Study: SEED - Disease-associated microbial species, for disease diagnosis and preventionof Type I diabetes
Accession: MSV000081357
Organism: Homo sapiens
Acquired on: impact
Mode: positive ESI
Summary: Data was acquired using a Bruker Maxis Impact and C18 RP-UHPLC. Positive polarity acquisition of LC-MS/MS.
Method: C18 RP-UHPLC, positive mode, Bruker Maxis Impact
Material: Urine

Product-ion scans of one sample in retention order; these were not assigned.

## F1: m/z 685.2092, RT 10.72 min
670.441 6
681.450 6
681.647 15
681.703 17
681.846 14
681.953 15
682.047 12
682.234 11
682.452 8
685.210 100

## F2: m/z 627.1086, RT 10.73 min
331.210 41
389.252 65
409.269 66
438.287 64
447.294 100
505.333 48
525.351 39
563.374 62
621.422 64
625.503 61

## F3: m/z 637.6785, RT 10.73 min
158.965 7
226.953 12
389.250 6
447.290 5
505.334 6
621.415 5
634.617 5
634.811 5
635.015 6
637.679 100

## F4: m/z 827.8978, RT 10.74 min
809.784 10
810.037 9
824.046 8
824.295 18
824.548 24
824.798 14
825.048 8
825.295 6
825.539 7
827.899 100

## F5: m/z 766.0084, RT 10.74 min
751.250 4
762.256 6
762.505 8
762.756 7
763.517 10
763.603 43
763.697 4
763.857 9
764.190 100
766.009 29

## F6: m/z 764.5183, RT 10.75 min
743.989 3
744.243 3
751.242 3
761.497 3
761.998 9
762.248 11
762.501 9
762.751 6
763.002 4
764.519 100

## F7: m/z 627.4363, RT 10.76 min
380.244 49
389.249 91
409.267 54
438.283 97
447.288 97
467.304 67
505.332 89
563.369 72
621.410 100
625.494 67

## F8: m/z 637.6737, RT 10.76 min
158.962 5
226.950 15
389.248 6
447.288 5
505.330 7
621.412 8
634.420 5
634.814 9
635.013 5
637.675 100

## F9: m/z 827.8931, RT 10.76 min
809.531 5
809.781 8
810.032 7
824.039 10
824.291 18
824.541 27
824.791 17
825.041 9
825.534 5
827.892 100

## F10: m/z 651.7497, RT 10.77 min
628.754 78
629.091 84
629.424 46
629.759 26
648.430 55
648.681 100
648.930 65
649.182 42
649.434 22
649.681 9

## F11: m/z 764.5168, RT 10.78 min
743.741 3
743.990 3
744.241 3
761.501 2
761.999 6
762.250 8
762.498 7
762.750 4
763.000 4
764.519 100

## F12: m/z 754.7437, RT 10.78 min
739.987 10
740.237 16
740.483 13
750.993 16
751.243 42
751.492 50
751.744 29
751.993 16
752.489 10
754.746 100

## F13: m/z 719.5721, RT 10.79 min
706.966 6
707.218 8
707.468 6
716.860 7
717.059 6
717.263 5
717.464 6
717.725 4
717.972 73
719.571 100

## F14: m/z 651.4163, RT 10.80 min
628.753 76
629.088 93
629.422 61
629.759 23
648.102 24
648.431 97
648.679 100
648.929 74
649.182 44
649.432 22

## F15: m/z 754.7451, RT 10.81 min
739.988 9
740.235 12
740.487 13
750.994 13
751.242 34
751.494 45
751.742 18
751.995 11
752.493 7
754.748 100

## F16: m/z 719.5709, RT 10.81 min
706.967 6
707.215 9
707.467 6
716.860 6
717.063 6
717.259 6
717.466 6
717.728 4
717.972 84
719.572 100

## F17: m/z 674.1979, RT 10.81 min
628.756 9
629.089 13
670.634 9
670.697 19
670.947 19
671.193 12
672.112 22
672.445 28
672.634 16
674.197 100

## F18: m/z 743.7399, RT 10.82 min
728.982 16
729.229 27
729.481 25
739.984 34
740.237 84
740.487 99
740.739 63
740.987 32
741.238 14
743.739 100

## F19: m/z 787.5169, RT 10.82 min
764.184 86
764.521 87
764.854 58
765.187 26
765.522 13
772.497 14
784.189 13
784.260 13
784.514 20
787.516 100

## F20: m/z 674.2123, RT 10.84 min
629.099 9
648.457 7
670.711 17
670.961 15
671.208 9
671.462 8
672.123 17
672.458 20
672.648 16
674.213 100

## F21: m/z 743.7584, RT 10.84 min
728.996 14
729.248 21
729.496 20
729.750 10
740.005 23
740.254 63
740.505 73
740.756 42
741.004 23
743.759 100

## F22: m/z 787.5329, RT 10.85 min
755.015 10
764.203 80
764.538 100
764.873 61
765.206 31
765.539 15
772.712 10
784.278 10
784.534 15
787.532 97

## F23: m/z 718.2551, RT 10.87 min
685.237 3
685.482 3
685.738 3
706.999 3
707.248 3
708.295 3
715.506 3
716.494 3
716.699 6
718.256 100

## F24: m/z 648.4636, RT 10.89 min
337.117 2
380.260 1
409.279 1
447.310 1
467.321 1
628.783 4
629.117 3
629.451 1
646.459 1
648.465 100

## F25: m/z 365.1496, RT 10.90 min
90.981 49
158.971 43
226.958 19
243.107 6
365.150 100

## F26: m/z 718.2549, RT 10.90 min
467.326 3
685.237 4
706.997 4
714.498 3
714.748 3
715.006 4
715.509 5
716.494 4
716.694 6
718.255 100

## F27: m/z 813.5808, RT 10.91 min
798.557 9
798.808 12
799.059 12
809.565 9
809.816 35
810.066 41
810.318 30
810.565 18
810.816 10
813.583 100

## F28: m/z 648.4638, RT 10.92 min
337.117 1
389.266 1
409.281 1
438.302 1
621.436 1
628.786 1
629.118 1
629.450 1
648.464 100

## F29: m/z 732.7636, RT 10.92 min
718.005 18
718.255 31
718.506 21
718.756 14
729.011 28
729.264 79
729.514 85
729.763 52
730.014 28
732.766 100

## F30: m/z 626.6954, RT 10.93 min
90.980 4
158.972 5
216.931 5
226.960 11
623.053 7
623.436 6
623.775 7
624.106 5
624.437 4
626.695 100

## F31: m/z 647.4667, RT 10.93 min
337.117 10
409.280 15
447.309 12
505.351 12
563.398 10
621.443 14
628.784 10
629.119 12
644.050 14
647.462 100

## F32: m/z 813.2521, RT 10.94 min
798.555 7
798.807 11
799.059 11
799.312 8
809.562 18
809.815 38
810.065 38
810.316 24
810.565 15
813.252 100

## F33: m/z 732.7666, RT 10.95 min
718.002 15
718.253 19
718.506 18
729.012 17
729.261 53
729.512 66
729.763 40
730.013 25
730.262 12
732.766 100

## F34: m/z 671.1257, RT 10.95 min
226.960 2
525.370 2
647.461 4
647.797 3
648.130 100
648.465 99
648.799 65
649.132 30
649.467 12
649.800 3

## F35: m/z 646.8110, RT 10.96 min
389.262 49
409.283 53
438.305 58
447.307 61
467.327 48
505.352 43
621.438 61
643.645 100
643.847 71
644.046 51

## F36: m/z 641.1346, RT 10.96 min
380.259 15
637.452 21
637.701 100
637.950 77
638.113 61
638.203 45
638.451 83
638.706 15
638.785 37
639.116 21

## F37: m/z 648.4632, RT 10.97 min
447.306 1
648.464 100

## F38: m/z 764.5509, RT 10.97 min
737.520 1
743.770 2
744.021 3
744.273 2
744.521 2
761.535 1
762.033 1
762.280 1
762.530 1
764.551 100

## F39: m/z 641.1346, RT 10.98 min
409.282 24
438.304 22
637.449 27
637.699 100
637.951 89
638.112 38
638.201 54
638.450 71
638.781 43
639.118 21

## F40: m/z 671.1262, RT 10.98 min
496.348 2
647.463 2
647.783 2
648.130 92
648.464 100
648.799 64
649.132 34
649.466 12
649.796 3
667.811 2

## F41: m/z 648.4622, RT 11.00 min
447.306 1
648.463 100

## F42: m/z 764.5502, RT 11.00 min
345.254 1
743.770 2
744.021 3
744.270 2
744.524 1
761.532 1
762.031 1
762.281 1
762.527 1
764.550 100

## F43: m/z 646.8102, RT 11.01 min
409.281 71
447.307 87
467.322 63
496.346 63
505.352 60
563.391 70
621.436 74
643.439 59
643.642 88
643.847 100

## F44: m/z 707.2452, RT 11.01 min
648.129 5
674.229 4
690.482 5
690.673 4
703.738 4
703.990 5
704.495 4
705.278 4
705.488 7
707.246 100

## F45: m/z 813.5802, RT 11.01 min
764.554 5
798.806 8
799.056 5
799.309 5
809.560 5
809.813 19
810.064 18
810.316 16
810.564 10
813.582 100

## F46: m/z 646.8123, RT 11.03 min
389.265 83
409.283 68
438.302 80
447.309 87
467.327 67
505.351 95
563.394 67
621.437 100
643.642 91
643.845 100

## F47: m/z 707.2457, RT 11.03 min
648.129 4
674.228 4
690.477 4
703.738 5
703.993 4
704.240 4
704.489 4
705.284 4
705.492 8
707.246 100

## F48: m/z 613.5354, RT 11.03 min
303.239 8
304.246 2
327.240 3
329.253 3
333.288 7
334.292 2
611.332 1
611.438 2
611.517 2
613.536 100

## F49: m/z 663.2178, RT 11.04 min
389.262 16
409.283 9
447.306 18
505.350 16
563.394 15
621.437 19
661.253 13
661.457 11
661.655 9
663.217 100

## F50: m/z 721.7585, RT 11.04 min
707.246 22
718.001 25
718.253 54
718.504 77
718.754 38
719.007 26
719.603 27
719.692 24
719.896 28
721.756 100

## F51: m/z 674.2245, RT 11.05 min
648.128 67
648.464 100
648.797 59
649.133 28
649.467 10
649.798 3
671.229 2
672.473 2
672.661 7
674.225 71

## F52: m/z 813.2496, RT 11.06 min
764.551 5
798.553 4
798.805 6
799.058 6
809.560 9
809.813 17
810.065 17
810.311 10
810.564 7
813.251 100

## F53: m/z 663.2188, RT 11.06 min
117.095 9
389.265 11
438.302 8
447.306 15
505.349 13
563.395 12
621.436 15
661.253 9
661.451 11
663.217 100

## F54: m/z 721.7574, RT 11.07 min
718.000 16
718.253 46
718.504 56
718.755 35
719.005 16
719.497 19
719.601 24
719.692 28
719.896 26
721.758 100

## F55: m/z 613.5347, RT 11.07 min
216.931 2
226.961 1
283.273 1
303.240 4
304.246 1
327.240 1
333.287 8
334.289 2
611.320 1
613.536 100

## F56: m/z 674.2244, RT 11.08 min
648.128 70
648.463 100
648.797 61
649.132 27
649.468 11
649.805 2
670.973 3
672.143 3
672.662 7
674.224 91

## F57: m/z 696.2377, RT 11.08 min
648.130 14
648.464 13
648.799 8
681.467 3
681.675 4
681.871 3
693.278 3
693.480 4
693.581 4
696.241 100

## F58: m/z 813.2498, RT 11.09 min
764.552 3
798.804 4
799.053 4
809.562 8
809.814 13
810.063 13
810.313 9
810.562 7
810.815 3
813.250 100

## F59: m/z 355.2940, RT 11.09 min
80.952 6
90.980 14
216.928 4
355.293 100

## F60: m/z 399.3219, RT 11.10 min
129.992 11
397.302 3
399.321 100

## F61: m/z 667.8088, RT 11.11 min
648.126 79
648.461 80
648.796 40
649.130 16
649.464 5
664.250 8
664.461 9
665.966 4
666.222 5
667.809 100

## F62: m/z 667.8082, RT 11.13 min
226.961 2
648.127 31
648.461 28
648.794 14
649.131 5
664.254 4
664.466 4
664.655 3
665.974 2
667.808 100

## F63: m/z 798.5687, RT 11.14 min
765.779 6
766.030 6
780.040 7
780.294 11
780.543 9
780.794 6
795.557 9
795.653 21
796.656 10
798.569 100

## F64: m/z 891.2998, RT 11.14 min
871.609 4
871.855 5
872.103 4
872.351 3
872.612 2
887.626 3
888.294 3
888.958 2
889.619 4
891.299 100

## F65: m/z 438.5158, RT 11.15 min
436.290 2
436.404 2
438.517 100

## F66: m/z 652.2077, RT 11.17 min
337.114 4
648.131 3
648.462 37
648.796 100
648.951 2
649.129 55
649.462 20
649.556 2
649.797 6
652.212 18

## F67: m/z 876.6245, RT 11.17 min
857.345 4
857.600 3
860.846 5
861.094 4
872.604 4
872.849 3
873.274 3
873.600 3
874.953 3
876.624 100

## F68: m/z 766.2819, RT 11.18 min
345.251 1
754.523 1
754.774 2
763.529 1
763.723 1
763.920 2
764.046 1
764.214 77
764.548 100
766.284 9

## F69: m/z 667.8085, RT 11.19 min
648.126 2
648.462 3
648.793 1
651.958 1
652.210 1
664.227 1
664.463 2
665.971 1
666.226 1
667.809 100

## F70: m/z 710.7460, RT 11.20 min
696.239 17
696.484 13
706.997 13
707.243 38
707.496 45
707.744 23
707.993 12
708.083 14
708.491 14
710.749 100

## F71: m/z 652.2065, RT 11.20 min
337.116 8
648.129 4
648.462 35
648.708 5
648.796 100
648.954 3
649.131 58
649.465 23
649.797 6
652.209 42

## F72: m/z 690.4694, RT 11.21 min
667.475 94
667.810 100
668.144 71
668.477 36
673.974 20
674.223 34
674.477 30
688.481 16
688.734 17
690.474 17

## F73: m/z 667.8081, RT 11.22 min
447.307 1
467.322 1
621.436 1
648.128 1
648.463 1
652.210 1
664.241 1
664.461 1
666.225 1
667.808 100

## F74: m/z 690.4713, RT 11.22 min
667.475 86
667.809 100
668.143 63
668.479 31
673.975 17
674.222 23
674.473 20
674.722 13
688.483 15
688.734 19

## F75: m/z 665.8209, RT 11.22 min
662.965 70
663.216 100
663.466 90
663.547 4
663.716 48
663.852 7
663.967 24
664.055 10
664.232 10
664.248 10

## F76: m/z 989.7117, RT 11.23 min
960.704 2
969.341 2
969.690 2
970.031 1
985.778 25
986.782 29
987.023 1
987.708 2
987.781 10
989.714 100

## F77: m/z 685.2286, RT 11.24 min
667.473 56
667.809 42
668.142 16
681.664 12
681.718 5
681.864 13
682.066 13
682.262 5
682.480 9
685.228 100

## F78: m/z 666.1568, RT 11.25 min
662.964 62
663.214 100
663.465 79
663.716 49
663.851 6
663.966 24
664.052 9
664.218 10
664.250 7
664.459 8

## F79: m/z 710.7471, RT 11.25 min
667.471 12
667.808 16
668.141 13
707.240 21
707.496 27
707.743 12
708.081 11
708.277 11
708.487 11
710.747 100

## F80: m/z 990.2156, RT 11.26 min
795.564 1
969.348 2
969.691 1
985.776 3
986.646 1
986.781 12
987.784 7
988.352 1
988.702 2
990.215 100

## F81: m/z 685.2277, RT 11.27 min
667.473 86
667.807 65
668.141 24
681.667 13
681.867 13
681.978 7
682.070 10
682.265 7
682.469 9
685.229 100

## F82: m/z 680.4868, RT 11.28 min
365.146 76
447.306 76
505.349 79
563.392 64
621.434 80
662.968 75
663.214 100
663.466 80
677.472 59
680.477 59

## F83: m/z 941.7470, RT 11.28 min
283.273 1
311.304 1
920.645 1
938.397 1
938.650 1
938.982 1
939.320 1
939.660 8
939.996 11
941.749 100

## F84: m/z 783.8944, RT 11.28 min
764.212 22
764.549 26
765.781 26
766.031 25
780.040 31
780.292 67
780.542 80
780.794 51
781.042 25
783.895 100

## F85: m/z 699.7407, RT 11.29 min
226.958 18
685.229 17
685.483 18
695.982 14
696.237 63
696.483 67
696.735 39
696.988 24
697.236 12
699.738 100

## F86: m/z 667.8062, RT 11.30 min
664.455 1
667.806 100

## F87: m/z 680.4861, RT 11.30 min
389.260 70
447.303 82
505.346 58
563.390 64
621.434 77
662.961 71
663.216 100
663.468 71
677.472 82
680.479 76

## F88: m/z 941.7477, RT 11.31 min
283.272 1
284.277 1
311.305 1
920.323 1
938.655 2
938.988 1
939.312 1
939.659 9
939.995 13
941.749 100

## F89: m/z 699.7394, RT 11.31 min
226.959 17
684.980 9
685.225 20
685.475 16
695.987 16
696.236 41
696.486 50
696.738 29
696.985 17
699.740 100

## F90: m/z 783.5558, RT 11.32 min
764.210 16
764.545 17
765.779 20
766.031 17
780.039 41
780.290 95
780.542 82
780.792 52
781.043 30
783.559 100

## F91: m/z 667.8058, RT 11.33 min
667.049 1
667.143 1
667.472 90
667.806 100
668.141 68

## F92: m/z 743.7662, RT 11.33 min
317.218 5
710.744 4
711.244 3
728.495 4
728.698 6
732.511 4
732.760 3
740.259 4
740.505 6
743.766 100

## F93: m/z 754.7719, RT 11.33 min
467.321 5
721.499 4
721.749 7
743.512 6
743.761 5
751.534 10
751.626 20
752.519 5
752.626 13
754.772 100

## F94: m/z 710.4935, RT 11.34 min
667.472 23
667.807 24
668.141 17
706.991 13
707.243 17
707.496 18
708.082 13
708.282 16
708.487 14
710.494 100

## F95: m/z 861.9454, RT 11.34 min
846.326 3
846.580 3
846.830 3
849.577 3
850.083 2
858.092 3
858.595 4
859.596 2
860.271 3
861.945 100

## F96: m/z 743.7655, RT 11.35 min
317.218 5
467.325 3
710.745 5
710.993 4
728.498 5
728.695 4
732.511 4
740.264 3
740.513 5
743.766 100

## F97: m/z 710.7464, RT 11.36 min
667.470 18
667.807 17
668.143 12
707.241 10
707.493 14
707.879 7
708.083 12
708.279 10
708.483 10
710.746 100

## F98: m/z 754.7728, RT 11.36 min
721.754 5
722.005 7
743.510 6
751.263 4
751.522 8
751.621 13
751.769 4
752.524 6
752.628 7
754.773 100

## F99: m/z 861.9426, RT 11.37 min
846.076 2
846.327 3
846.583 4
846.832 2
849.840 2
858.089 3
858.260 3
858.597 5
858.938 3
861.944 100

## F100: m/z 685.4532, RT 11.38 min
667.470 41
667.806 36
668.141 15
668.472 4
673.256 2
681.863 5
682.064 6
682.264 3
682.466 3
685.453 100
